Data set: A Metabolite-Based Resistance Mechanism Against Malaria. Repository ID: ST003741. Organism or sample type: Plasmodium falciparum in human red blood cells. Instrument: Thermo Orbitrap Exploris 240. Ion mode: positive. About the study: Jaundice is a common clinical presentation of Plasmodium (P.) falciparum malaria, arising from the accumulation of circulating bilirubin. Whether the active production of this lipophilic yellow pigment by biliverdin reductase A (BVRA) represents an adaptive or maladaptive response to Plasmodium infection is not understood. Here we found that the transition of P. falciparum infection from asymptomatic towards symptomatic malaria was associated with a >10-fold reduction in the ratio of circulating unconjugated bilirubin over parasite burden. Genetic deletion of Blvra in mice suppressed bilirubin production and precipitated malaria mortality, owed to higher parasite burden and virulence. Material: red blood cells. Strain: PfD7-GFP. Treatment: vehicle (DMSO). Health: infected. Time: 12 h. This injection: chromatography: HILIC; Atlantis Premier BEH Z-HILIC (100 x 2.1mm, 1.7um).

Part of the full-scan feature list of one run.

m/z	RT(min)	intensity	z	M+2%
296.2427	0.88	2.3e5	-	-
186.1485	0.88	1.5e5	-	-
116.1068	0.88	1.4e5	-	-
316.1174	0.88	1.2e5	-	-
295.2111	0.88	8.3e4	-	-
395.1806	0.88	7.1e4	-	-
524.2017	0.88	6.7e4	-	-
325.2480	0.88	6.3e4	-	-
211.1325	0.88	5.6e4	-	-
393.1651	0.89	4.6e5	1	-
298.2219	0.89	4.3e5	-	-
172.1329	0.89	4.0e5	1	-
414.3571	0.89	3.9e5	-	-
424.3415	0.89	3.6e5	-	-
317.1126	0.89	2.7e5	-	-
355.1259	0.89	2.0e5	-	-
228.1227	0.89	2.0e5	-	-
445.2874	0.89	1.6e5	-	-
198.1485	0.89	1.5e5	-	-
467.3005	0.89	1.4e5	-	-
421.1599	0.89	1.2e5	-	-
489.3134	0.89	1.1e5	-	-
412.3415	0.89	1.1e5	-	-
528.2331	0.89	1.0e5	-	-
270.2787	0.89	8.2e4	-	-
176.0703	0.91	4.7e5	-	-
237.1694	0.91	4.5e5	-	-
314.2169	0.91	4.4e5	-	-
214.2526	0.91	4.2e5	-	-
298.1855	0.91	4.1e5	1	35
619.1626	0.91	4.0e5	1	-
268.1751	0.91	3.8e5	-	-
401.2613	0.91	3.0e5	-	-
379.2483	0.91	2.9e5	-	-
696.4366	0.91	2.8e5	-	-
386.3260	0.91	2.5e5	-	-
372.3103	0.91	2.4e5	-	-
398.3259	0.91	2.3e5	-	-
342.2118	0.91	2.3e5	-	-
423.2744	0.91	2.2e5	-	-
386.2381	0.91	2.0e5	-	-
244.1176	0.91	1.9e5	-	-
326.2168	0.91	1.7e5	-	-
423.1757	0.91	1.5e5	-	-
226.1071	0.91	1.5e5	-	-
650.4382	0.91	1.5e5	-	-
407.1806	0.91	1.4e5	-	-
430.2640	0.91	1.4e5	-	-
154.0860	0.91	1.3e5	-	-
286.2736	0.91	1.2e5	-	-
237.1330	0.91	1.1e5	-	-
518.3162	0.91	1.1e5	-	-
402.3572	0.91	9.9e4	-	-
183.1489	0.91	9.3e4	-	-
562.3423	0.91	8.7e4	-	-
246.1697	0.93	5.3e5	-	-
652.4103	0.93	5.2e5	-	-
228.2319	0.93	4.7e5	-	-
391.1495	0.93	4.7e5	-	-
270.1908	0.93	4.2e5	-	-
198.1598	0.93	4.1e5	-	-
170.1173	0.93	3.9e5	-	-
193.1432	0.93	3.4e5	-	-
254.1595	0.93	3.2e5	-	-
188.1279	0.93	3.2e5	-	-
363.1547	0.93	3.1e5	-	-
267.1799	0.93	3.1e5	-	-
347.1230	0.93	3.0e5	-	-
214.1071	0.93	3.0e5	-	-
253.1644	0.93	2.9e5	-	-
328.2325	0.93	2.9e5	-	-
190.0860	0.93	2.6e5	-	-
202.1799	0.93	2.5e5	-	-
125.1071	0.93	2.4e5	-	-
139.1228	0.93	2.3e5	-	-
230.2475	0.93	2.3e5	-	-
242.1020	0.93	2.1e5	-	-
258.1696	0.93	2.0e5	-	-
260.1853	0.93	2.0e5	-	-
349.1390	0.93	2.0e5	-	-
474.2900	0.93	1.9e5	-	-
407.1444	0.93	1.8e5	-	-
216.1955	0.93	1.7e5	-	-
222.1486	0.93	1.7e5	-	-
246.0969	0.93	1.6e5	-	-
409.1598	0.93	1.5e5	-	-
210.1107	0.93	1.3e5	-	-
664.1604	0.93	1.3e5	-	-
274.2010	0.93	1.3e5	-	-
167.1540	0.93	1.2e5	-	-
215.1249	0.93	1.2e5	-	-
188.1642	0.93	1.2e5	-	-
381.1653	0.93	1.2e5	-	-
606.3690	0.93	1.2e5	-	-
377.1339	0.93	1.2e5	-	-
232.1181	0.93	1.1e5	-	-
372.2588	0.93	1.0e5	-	-
286.2009	0.93	9.3e4	-	-
542.2066	0.93	8.7e4	-	-
650.3944	0.93	8.0e4	-	-
175.0962	0.93	7.4e4	-	-
190.9791	0.94	4.3e5	-	-
151.0962	0.94	3.3e5	-	-
192.9760	0.94	2.5e5	-	-
122.0962	0.94	2.1e5	-	-
184.1442	0.94	1.9e5	-	-
149.9526	0.94	1.8e5	-	-
302.1958	0.94	1.7e5	-	-
181.9880	0.94	1.1e5	-	-
182.9849	0.94	1.1e5	-	-
151.9495	0.94	9.7e4	-	-
277.0852	0.94	7.3e4	-	-
151.0350	0.94	7.1e4	-	-
208.1329	0.94	5.7e4	-	-
194.1173	0.96	5.3e5	-	-
76.0391	0.96	5.0e5	-	-
132.1017	0.96	3.3e5	-	-
186.9807	0.96	3.0e5	-	-
90.0547	0.96	2.7e5	-	-
100.1119	0.96	1.8e5	-	-
167.0125	0.96	1.4e5	-	-
118.1224	0.96	7.2e4	-	-
494.8109	0.96	6.7e4	-	-
130.0860	0.96	5.9e4	-	-
139.9877	0.96	5.6e4	-	-
97.0758	0.97	1.8e5	-	-
131.1177	0.99	7.7e4	-	-
118.0861	1.02	2.4e5	-	-
90.0911	1.02	9.8e4	-	-
243.1826	1.03	6.4e4	2	-
168.0652	1.10	1.3e5	-	-
151.0962	1.11	3.8e5	1	-
173.0782	1.11	2.8e5	-	-
196.1540	1.11	1.0e5	-	-
168.1228	1.13	1.5e5	-	-
189.0521	1.13	8.5e4	-	-
184.1693	1.14	1.1e5	-	-
299.0804	1.14	9.7e4	-	-
158.0598	1.14	5.7e4	-	-
232.1540	1.16	1.2e5	1	-
374.3008	1.16	5.6e4	-	-
393.3384	1.19	5.7e4	-	-
97.0394	1.20	4.2e5	-	-
115.1228	1.25	9.6e4	-	-
139.1228	1.25	8.4e4	-	-
60.0443	1.26	3.4e5	-	-
88.0755	1.26	3.0e5	1	-
375.3212	1.26	2.4e5	1	7
287.1538	1.26	7.3e4	1	-
144.9819	1.28	1.2e5	-	-
146.9801	1.34	9.1e4	-	-
708.5103	1.36	3.6e5	1	12
144.9819	1.36	2.4e5	-	-
75.0996	1.36	1.4e5	-	-
315.1335	1.36	9.1e4	-	-
520.3318	1.36	7.8e4	-	-
310.2220	1.37	8.1e4	-	-
364.3416	1.37	8.0e4	-	-
343.3313	1.37	6.5e4	1	-
182.0809	1.39	3.6e5	-	-
388.2536	1.39	2.3e5	1	9
88.0755	1.39	2.3e5	-	-
432.2795	1.39	1.5e5	1	-
352.2324	1.39	6.8e4	-	-
344.2273	1.40	3.3e5	1	-
283.1747	1.40	2.6e5	1	-
393.1651	1.40	1.9e5	-	-
287.0803	1.40	1.9e5	-	-
198.0758	1.40	1.7e5	-	-
476.3058	1.40	1.4e5	-	-
253.2635	1.40	1.3e5	1	-
228.2682	1.40	1.2e5	-	-
408.3677	1.40	8.9e4	-	-
360.3619	1.40	8.4e4	1	-
426.3571	1.42	5.4e5	-	-
361.1388	1.42	4.9e5	-	-
428.3727	1.42	4.8e5	1	-
188.1278	1.42	2.6e5	-	-
328.2324	1.42	1.5e5	-	-
196.1257	1.42	1.4e5	-	-
214.2526	1.42	8.9e4	-	-
328.2132	1.42	6.9e4	-	-
333.1439	1.42	6.2e4	-	-
296.2064	1.42	6.1e4	-	-
181.1697	1.42	5.9e4	-	-
131.1621	1.43	4.3e5	-	-
167.1540	1.43	2.6e5	-	-
277.1044	1.43	2.3e5	-	-
482.4044	1.43	1.2e5	-	-
217.1044	1.45	1.9e5	-	-
635.1568	1.45	7.9e4	-	-
182.1900	1.45	7.2e4	-	-
185.9831	1.45	6.4e4	-	-
186.9807	1.45	5.7e4	-	-
212.1490	1.47	2.7e5	-	-
233.0783	1.47	2.5e5	-	-
664.1599	1.47	1.8e5	1	-
424.3626	1.47	1.4e5	-	-
284.1871	1.47	1.2e5	-	-
177.1119	1.47	8.8e4	-	-
